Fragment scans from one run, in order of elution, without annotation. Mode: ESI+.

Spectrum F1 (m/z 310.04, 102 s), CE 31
strong (>30%): 195.03 213.14
medium (5-30%): 116.13 126.02
weak (<5%): 98.19

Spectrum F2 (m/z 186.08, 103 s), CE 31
strong (>30%): 110.09 167.06 168.25 169.01
medium (5-30%): 123.11 126.13 139.11 140.10 143.08 149.19 151.13 157.10 158.18 170.03

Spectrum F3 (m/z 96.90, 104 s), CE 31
strong (>30%): 55.10 69.12 79.15
medium (5-30%): 67.21 97.12
weak (<5%): 66.55

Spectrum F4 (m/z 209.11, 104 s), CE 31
strong (>30%): 192.07

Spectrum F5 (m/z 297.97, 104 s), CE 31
strong (>30%): 152.18

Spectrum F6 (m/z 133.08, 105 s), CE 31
strong (>30%): 86.13
medium (5-30%): 87.10 115.13
weak (<5%): 101.07

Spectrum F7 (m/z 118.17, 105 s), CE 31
strong (>30%): 72.11
medium (5-30%): 100.11

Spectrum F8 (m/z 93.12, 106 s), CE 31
strong (>30%): 75.14
medium (5-30%): 57.12

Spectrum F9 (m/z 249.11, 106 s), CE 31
strong (>30%): 231.00
medium (5-30%): 120.02 144.07 160.94 202.93 207.08

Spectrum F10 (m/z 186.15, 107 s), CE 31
strong (>30%): 110.10 167.10 168.25 169.02
medium (5-30%): 123.16 126.10 139.18 140.12 143.03 149.22 151.18 157.16 158.13 170.02

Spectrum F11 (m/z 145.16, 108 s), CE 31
strong (>30%): 85.12 127.00
medium (5-30%): 86.10 99.09 103.08

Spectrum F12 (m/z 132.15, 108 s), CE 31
strong (>30%): 86.15

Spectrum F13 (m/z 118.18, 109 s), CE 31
strong (>30%): 72.10
medium (5-30%): 100.09

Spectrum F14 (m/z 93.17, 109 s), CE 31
strong (>30%): 75.13
medium (5-30%): 57.16

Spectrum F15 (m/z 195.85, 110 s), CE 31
strong (>30%): 163.96
medium (5-30%): 70.11 89.07 133.07 138.15 151.14 177.07 178.07

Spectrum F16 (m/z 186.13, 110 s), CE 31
strong (>30%): 134.05
medium (5-30%): 110.13 123.12 135.11 167.08 168.23 169.07 170.08
weak (<5%): 139.11

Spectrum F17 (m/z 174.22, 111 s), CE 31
strong (>30%): 128.21
medium (5-30%): 127.19

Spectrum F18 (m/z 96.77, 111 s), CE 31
strong (>30%): 69.08 79.14
medium (5-30%): 55.41

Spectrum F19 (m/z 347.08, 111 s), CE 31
strong (>30%): 174.21
medium (5-30%): 128.21

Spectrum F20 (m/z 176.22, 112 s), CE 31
strong (>30%): 128.25 129.17
medium (5-30%): 127.30
weak (<5%): 130.16 158.13

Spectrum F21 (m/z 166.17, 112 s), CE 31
strong (>30%): 120.06
weak (<5%): 121.21 149.01

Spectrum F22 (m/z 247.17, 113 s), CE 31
strong (>30%): 118.08
medium (5-30%): 72.10 184.11 229.22 230.10

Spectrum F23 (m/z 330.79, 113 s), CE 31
strong (>30%): 166.05
medium (5-30%): 120.09

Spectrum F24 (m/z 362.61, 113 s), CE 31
strong (>30%): 344.20
medium (5-30%): 166.02 195.11 196.07 198.27 286.20 287.10 304.15 316.41 317.61 330.33 334.02 343.13 345.25

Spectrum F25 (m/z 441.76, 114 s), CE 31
strong (>30%): 261.00 276.12 405.22 423.13 424.20 432.29
medium (5-30%): 166.18 258.05 279.39 280.28 339.17 395.25 396.98 425.28

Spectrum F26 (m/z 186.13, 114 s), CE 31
strong (>30%): 110.10 167.04 168.19 169.02
medium (5-30%): 123.24 126.16 139.06 140.12 143.00 149.21 151.15 157.10 158.08 170.08

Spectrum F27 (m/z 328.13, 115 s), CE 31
strong (>30%): 310.14

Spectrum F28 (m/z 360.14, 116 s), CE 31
strong (>30%): 198.06
weak (<5%): 180.15

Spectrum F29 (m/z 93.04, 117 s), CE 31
strong (>30%): 75.10
medium (5-30%): 57.14

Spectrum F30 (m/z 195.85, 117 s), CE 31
strong (>30%): 89.07 133.08 163.91
medium (5-30%): 70.10 150.08 151.07 177.04 178.07
weak (<5%): 107.18

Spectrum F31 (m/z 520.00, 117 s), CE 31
strong (>30%): 196.11
medium (5-30%): 357.95

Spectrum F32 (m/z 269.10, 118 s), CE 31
strong (>30%): 252.01
medium (5-30%): 206.06 223.11

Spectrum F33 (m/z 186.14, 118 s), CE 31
strong (>30%): 110.10 167.05 168.21 169.09 170.10
medium (5-30%): 123.11 126.15 139.21 140.13 141.13 143.10 149.15 151.17 157.08

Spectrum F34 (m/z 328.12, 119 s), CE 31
strong (>30%): 310.12
medium (5-30%): 304.33

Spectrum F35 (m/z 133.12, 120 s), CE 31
strong (>30%): 86.12 115.01
medium (5-30%): 73.17 87.14 101.05

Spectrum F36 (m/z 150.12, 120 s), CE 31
strong (>30%): 121.02 133.02
medium (5-30%): 123.20 131.11 132.27
weak (<5%): 104.18

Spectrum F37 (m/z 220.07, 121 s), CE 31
strong (>30%): 90.09 202.09
medium (5-30%): 184.15

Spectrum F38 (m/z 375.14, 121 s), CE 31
strong (>30%): 340.13 358.01
medium (5-30%): 356.96

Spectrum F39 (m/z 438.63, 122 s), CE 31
strong (>30%): 196.15 209.15 419.97 421.02
medium (5-30%): 276.13 284.09 363.00 373.13 376.20 378.36 379.23 395.29 427.61 428.94

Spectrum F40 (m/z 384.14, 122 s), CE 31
strong (>30%): 252.11
medium (5-30%): 253.20

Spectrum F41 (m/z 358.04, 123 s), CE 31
strong (>30%): 196.15
weak (<5%): 340.02

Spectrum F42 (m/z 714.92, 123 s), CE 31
strong (>30%): 357.94
medium (5-30%): 519.95 552.65 684.13 695.11 699.55

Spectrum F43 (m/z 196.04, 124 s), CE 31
strong (>30%): 137.07 154.07
medium (5-30%): 163.93 179.06

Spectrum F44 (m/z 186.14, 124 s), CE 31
strong (>30%): 110.08 167.10 168.21 169.04
medium (5-30%): 111.18 123.15 125.23 126.19 139.14 140.14 141.10 149.21 157.20 170.11

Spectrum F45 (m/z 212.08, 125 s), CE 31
strong (>30%): 193.96
medium (5-30%): 150.12 169.12 193.31

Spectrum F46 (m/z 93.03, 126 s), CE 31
strong (>30%): 75.04
medium (5-30%): 57.12

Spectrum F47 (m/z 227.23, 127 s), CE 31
strong (>30%): 209.18
medium (5-30%): 100.13

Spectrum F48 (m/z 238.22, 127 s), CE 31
strong (>30%): 215.18 224.05 229.64
medium (5-30%): 207.13 214.18 223.21 225.12 226.00 228.43 231.03

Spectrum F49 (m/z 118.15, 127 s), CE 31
strong (>30%): 72.09
weak (<5%): 100.07

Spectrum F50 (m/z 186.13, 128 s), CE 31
strong (>30%): 110.15 167.07 168.26 169.09
medium (5-30%): 111.20 123.09 126.18 139.11 140.09 141.04 149.19 151.20 157.07 170.04

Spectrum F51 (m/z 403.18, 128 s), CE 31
strong (>30%): 357.18
medium (5-30%): 315.21 358.18 385.08 386.07

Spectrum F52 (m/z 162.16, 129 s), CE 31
strong (>30%): 117.12 130.12 143.09 144.15 145.16 162.08
medium (5-30%): 105.10 116.16 118.17 119.12 121.14 132.08 133.16 134.04

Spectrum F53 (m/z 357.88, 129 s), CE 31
strong (>30%): 196.10
medium (5-30%): 244.21 259.17 269.12 298.16 312.25 315.01 325.24 326.06 339.17 340.16 341.19 348.20 349.23

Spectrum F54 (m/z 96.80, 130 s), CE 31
strong (>30%): 55.15 69.02 79.08
weak (<5%): 67.19 97.11

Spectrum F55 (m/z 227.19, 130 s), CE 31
strong (>30%): 209.15
medium (5-30%): 100.19

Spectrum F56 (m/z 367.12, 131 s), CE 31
strong (>30%): 349.10
medium (5-30%): 229.21 331.15

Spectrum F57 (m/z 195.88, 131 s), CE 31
strong (>30%): 163.91
medium (5-30%): 70.17 137.10 151.06 154.11 177.04 178.07 179.15
weak (<5%): 89.13 133.06

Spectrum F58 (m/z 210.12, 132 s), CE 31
strong (>30%): 192.18
medium (5-30%): 191.18 193.15

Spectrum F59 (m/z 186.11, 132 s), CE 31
strong (>30%): 110.18 157.16 167.13
medium (5-30%): 138.18 139.13 140.22 141.07 142.09 143.18 149.20 168.11
weak (<5%): 168.98

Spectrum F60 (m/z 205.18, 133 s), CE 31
strong (>30%): 188.08

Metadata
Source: Rattus norvegicus
Mass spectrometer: Thermo Q Exactive Orbitrap
Study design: Study of cerebral metabolite pools in rat brain after acute cocaine injection and after withdrawal following repeated cocaine, compared with controls.
Method: positive mode, reversed phase C18-PFP
Material: brain tissue
Sample: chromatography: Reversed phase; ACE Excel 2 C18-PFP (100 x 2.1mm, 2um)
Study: Cocaine administration and withdrawal
